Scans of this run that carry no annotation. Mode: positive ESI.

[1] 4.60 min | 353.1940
{55.030[16] | 60.008[16] | 89.060[31] | 103.964[21] | 123.041[36] | 181.085[25] | 213.822[22] | 353.192[100]}

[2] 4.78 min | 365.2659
{57.034[3] | 81.070[2] | 84.938[2] | 109.101[2] | 147.116[2] | 221.178[2] | 335.257[3] | 365.267[100]}

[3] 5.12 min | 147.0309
{122.019[5] | 123.964[16] | 124.015[100] | 142.026[14]}

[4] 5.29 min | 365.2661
{72.912[4] | 81.052[4] | 148.171[5] | 193.083[6] | 235.208[5] | 365.267[100]}

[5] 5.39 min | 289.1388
{90.977[50] | 121.101[5] | 159.116[4] | 203.937[4] | 220.935[11] | 247.169[5] | 276.008[4] | 289.139[100]}

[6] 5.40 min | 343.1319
{51.932[3] | 54.069[4] | 95.086[5] | 123.041[9] | 179.196[5] | 181.084[7] | 187.815[5] | 234.205[5] | 297.250[6] | 300.134[6] | 343.132[100]}

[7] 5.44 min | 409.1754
{123.042[4] | 148.060[5] | 157.005[5] | 216.226[5] | 266.969[5] | 409.175[100]}

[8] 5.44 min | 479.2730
{91.863[5] | 152.032[18] | 209.053[6] | 227.064[8] | 274.214[12] | 293.208[9] | 376.247[10] | 404.240[11] | 418.176[7] | 436.453[6] | 473.155[6] | 479.271[100]}

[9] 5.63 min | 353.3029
{51.925[4] | 62.941[5] | 71.900[4] | 85.025[5] | 103.076[5] | 123.042[9] | 135.117[8] | 135.953[4] | 179.790[5] | 181.084[8] | 210.154[5] | 265.141[6] | 353.303[100]}

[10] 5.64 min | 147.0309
{64.928[5] | 97.008[5] | 122.019[6] | 123.965[27] | 124.015[100] | 142.026[15]}

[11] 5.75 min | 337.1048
{64.933[4] | 64.978[5] | 107.888[4] | 140.943[4] | 169.934[5] | 337.104[100]}

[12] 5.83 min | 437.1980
{123.041[8] | 210.186[51] | 391.148[21] | 437.192[100]}

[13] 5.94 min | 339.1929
{62.982[10] | 86.075[4] | 86.118[4] | 123.042[6] | 137.057[5] | 163.025[5] | 179.067[5] | 209.079[14] | 251.233[5] | 303.289[5] | 321.181[6] | 339.190[100]}

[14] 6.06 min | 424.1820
{123.042[9] | 131.136[6] | 185.967[6] | 225.256[7] | 237.109[10] | 256.188[9] | 291.020[7] | 357.147[25] | 401.170[20] | 419.178[100] | 419.878[8]}

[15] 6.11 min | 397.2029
{123.042[6] | 133.065[2] | 158.102[3] | 163.103[3] | 209.078[10] | 237.110[3] | 282.755[3] | 348.005[2] | 357.147[28] | 397.199[100]}

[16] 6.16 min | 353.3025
{53.947[3] | 64.887[3] | 123.042[6] | 181.083[6] | 209.078[6] | 217.117[4] | 265.105[4] | 287.271[4] | 353.303[100]}

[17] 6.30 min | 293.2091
{79.055[5] | 81.070[11] | 93.070[9] | 95.086[14] | 123.041[6] | 123.080[6] | 135.117[5] | 147.117[7] | 148.099[5] | 179.106[5] | 235.094[12] | 275.200[16] | 293.208[100]}

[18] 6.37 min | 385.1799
{95.085[2] | 121.063[3] | 123.042[15] | 124.138[2] | 137.057[5] | 161.999[2] | 181.083[4] | 195.099[3] | 197.079[7] | 207.134[2] | 237.110[4] | 255.121[3] | 311.145[4] | 385.179[100]}

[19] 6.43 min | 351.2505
{111.937[3] | 123.042[15] | 168.796[4] | 235.094[5] | 237.110[6] | 291.155[4] | 293.138[14] | 351.251[100]}

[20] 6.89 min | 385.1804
{83.087[4] | 95.085[5] | 123.041[34] | 137.057[18] | 181.083[10] | 197.078[6] | 214.195[5] | 237.110[14] | 311.146[10] | 385.179[100]}

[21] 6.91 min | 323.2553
{62.060[10] | 76.059[3] | 81.903[3] | 83.086[3] | 95.086[4] | 113.152[3] | 123.041[8] | 179.066[4] | 193.083[8] | 209.077[6] | 235.131[11] | 265.104[12] | 323.255[100]}

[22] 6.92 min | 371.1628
{57.070[5] | 59.054[4] | 71.086[8] | 81.070[5] | 85.974[4] | 89.060[6] | 104.083[4] | 121.065[6] | 123.042[7] | 133.086[5] | 227.128[10] | 342.714[5] | 366.998[6] | 371.163[100]}

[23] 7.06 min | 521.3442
{59.069[3] | 93.886[3] | 177.994[3] | 286.346[3] | 385.178[40] | 386.181[7] | 475.686[4] | 521.346[100]}

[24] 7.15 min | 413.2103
{84.933[5] | 123.041[18] | 209.079[13] | 251.156[7] | 301.140[9] | 413.212[100]}

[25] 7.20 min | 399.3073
{57.070[4] | 123.042[9] | 127.885[3] | 181.084[3] | 207.774[3] | 234.975[2] | 242.185[3] | 262.254[4] | 360.398[3] | 399.308[100]}

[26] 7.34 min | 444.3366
{123.042[14] | 215.874[10] | 402.695[9] | 444.338[100]}

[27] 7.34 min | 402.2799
{85.082[6] | 123.042[10] | 137.056[9] | 186.126[42] | 234.092[100] | 283.262[9] | 348.374[8] | 355.735[9]}

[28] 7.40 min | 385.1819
{74.101[6] | 91.869[8] | 114.152[6] | 117.949[6] | 123.041[37] | 137.058[24] | 180.858[6] | 197.078[12] | 237.111[16] | 255.120[8] | 311.148[7] | 358.208[7] | 371.879[6] | 385.179[100]}

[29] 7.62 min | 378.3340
{63.971[6] | 72.095[6] | 106.094[6] | 111.021[6] | 378.335[100]}

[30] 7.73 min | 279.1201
{64.978[8] | 67.054[7] | 80.948[15] | 81.070[11] | 95.085[18] | 109.101[7] | 121.101[7] | 180.227[6] | 221.115[22] | 260.023[6] | 279.120[100]}

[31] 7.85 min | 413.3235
{65.924[3] | 119.020[3] | 123.041[10] | 174.185[3] | 209.077[8] | 223.095[7] | 262.895[3] | 283.115[3] | 413.323[100]}

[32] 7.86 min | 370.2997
{58.064[9] | 86.060[12] | 123.042[25] | 181.083[15] | 195.197[11] | 268.051[12] | 370.301[100]}

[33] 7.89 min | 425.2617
{121.062[4] | 123.042[18] | 137.057[4] | 177.089[3] | 179.068[5] | 181.083[6] | 184.088[3] | 193.084[6] | 195.099[5] | 220.167[9] | 237.109[11] | 252.139[5] | 295.150[4] | 425.259[100]}

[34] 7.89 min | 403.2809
{57.070[35] | 59.991[19] | 116.053[64] | 123.042[4] | 172.115[100] | 173.119[6]}

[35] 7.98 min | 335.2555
{69.098[5] | 81.070[5] | 123.116[5] | 277.141[8] | 335.255[100]}

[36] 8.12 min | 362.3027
{50.909[2] | 90.977[30] | 123.080[3] | 158.964[15] | 161.007[3] | 226.951[5] | 292.168[3] | 362.304[100]}

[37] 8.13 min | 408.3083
{81.019[100] | 94.026[39] | 108.042[13] | 136.073[10] | 150.089[10] | 164.105[10] | 178.120[15] | 192.136[11] | 206.151[10] | 221.175[16] | 236.162[6] | 248.162[9] | 250.178[64] | 266.174[21]}

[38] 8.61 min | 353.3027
{80.948[13] | 90.977[18] | 123.041[22] | 137.057[7] | 158.964[7] | 167.068[6] | 181.084[14] | 209.079[6] | 223.095[7] | 230.141[10] | 237.109[8] | 280.943[5] | 309.698[6] | 353.303[100]}

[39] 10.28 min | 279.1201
{52.060[6] | 54.044[5] | 68.019[6] | 149.810[7] | 182.837[7] | 183.206[7] | 221.114[23] | 253.300[7] | 279.120[100]}

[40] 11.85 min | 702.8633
{90.977[43] | 158.964[52] | 226.952[100] | 294.939[4] | 362.928[13]}

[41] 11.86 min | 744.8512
{64.978[49] | 90.977[5] | 158.964[6] | 200.952[100] | 226.951[4] | 336.927[24] | 404.913[5]}

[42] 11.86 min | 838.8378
{62.967[5] | 90.977[39] | 158.964[48] | 180.992[6] | 226.952[100] | 325.347[6] | 362.926[24] | 384.289[6] | 430.915[16]}

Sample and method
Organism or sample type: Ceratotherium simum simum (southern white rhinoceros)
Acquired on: Q Exactive
Sex: female
Method: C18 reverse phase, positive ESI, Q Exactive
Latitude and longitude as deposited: 32.88 N, 117.23 W
Health: healthy
Material: feces
Extract: methanol-water (1:1)
Setting: zoo
Data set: SD Zoo - Rhino fecal samples 2019
